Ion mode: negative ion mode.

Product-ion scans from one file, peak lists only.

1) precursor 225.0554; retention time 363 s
(59.013,40%); (94.936,100%); (165.044,25%)
(169.008,35%)

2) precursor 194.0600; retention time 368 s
(79.957,39%); (148.049,22%); (149.098,41%)
(150.055,30%); (166.067,33%); (194.060,100%)

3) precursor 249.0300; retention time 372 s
(93.034,26%); (122.067,10%); (135.079,10%)
(137.059,11%); (146.037,12%); (150.066,9%)
(154.991,12%); (159.080,24%); (161.095,16%)
(163.113,12%); (164.046,14%); (169.066,100%)
(173.000,13%); (173.061,14%); (203.106,16%)
(205.124,14%); (206.064,10%); (206.090,12%)

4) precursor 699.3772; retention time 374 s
(59.014,100%); (61.988,29%); (71.014,3%)
(85.028,5%); (101.061,3%); (131.068,3%)
(143.069,3%); (149.059,3%); (165.055,4%)
(171.080,3%); (185.087,4%); (194.059,4%)
(223.101,3%); (243.124,3%); (249.031,4%)
(295.098,4%); (299.092,3%); (383.148,3%)

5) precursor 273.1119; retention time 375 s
(59.013,25%); (63.963,12%); (79.957,17%)
(147.053,22%); (173.095,27%); (180.025,16%)
(180.077,18%); (185.098,33%); (187.042,19%)
(187.075,15%); (193.054,19%); (193.087,32%)
(195.045,16%); (201.126,23%); (229.086,12%)
(229.124,100%); (230.125,36%); (273.116,18%)

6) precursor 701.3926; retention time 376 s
(59.013,100%); (60.018,2%); (61.988,24%)
(71.013,3%); (127.039,4%); (215.012,3%)
(241.108,2%); (243.122,2%); (309.117,3%)
(352.064,4%)

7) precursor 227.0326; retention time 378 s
(59.013,44%); (94.936,21%); (110.912,100%)
(111.994,15%); (147.082,18%); (151.076,32%)
(184.986,22%); (213.024,23%)

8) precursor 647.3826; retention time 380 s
(59.014,100%); (60.017,4%); (61.988,25%)
(71.014,3%); (96.964,3%); (125.026,4%)
(137.057,3%); (185.081,5%); (193.088,3%)
(194.057,3%); (209.123,3%); (243.122,3%)
(271.097,4%); (299.096,5%); (307.091,3%)
(327.136,3%); (333.138,3%); (339.123,4%)

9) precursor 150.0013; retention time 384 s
(79.957,18%); (150.002,100%)

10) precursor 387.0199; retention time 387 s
(59.014,13%); (63.965,4%); (79.956,3%)
(123.007,18%); (135.018,3%); (137.034,3%)
(156.995,7%); (170.975,7%); (199.041,3%)
(200.049,13%); (216.044,4%); (264.009,100%)
(265.013,18%); (266.006,6%); (266.017,9%)
(292.075,3%); (307.063,61%); (308.065,12%)

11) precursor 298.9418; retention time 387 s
(59.014,15%); (61.988,2%); (79.957,20%)
(81.952,2%); (98.955,6%); (131.037,1%)
(168.992,2%); (217.086,9%); (217.123,2%)
(219.069,2%); (219.102,18%); (219.130,2%)
(220.107,2%); (221.081,5%); (255.101,2%)
(257.152,2%); (297.115,2%); (298.942,100%)

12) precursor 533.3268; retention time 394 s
(59.014,100%); (60.016,9%); (61.988,13%)
(153.058,8%); (191.142,7%); (225.071,23%)
(226.070,7%); (227.072,9%); (249.059,11%)
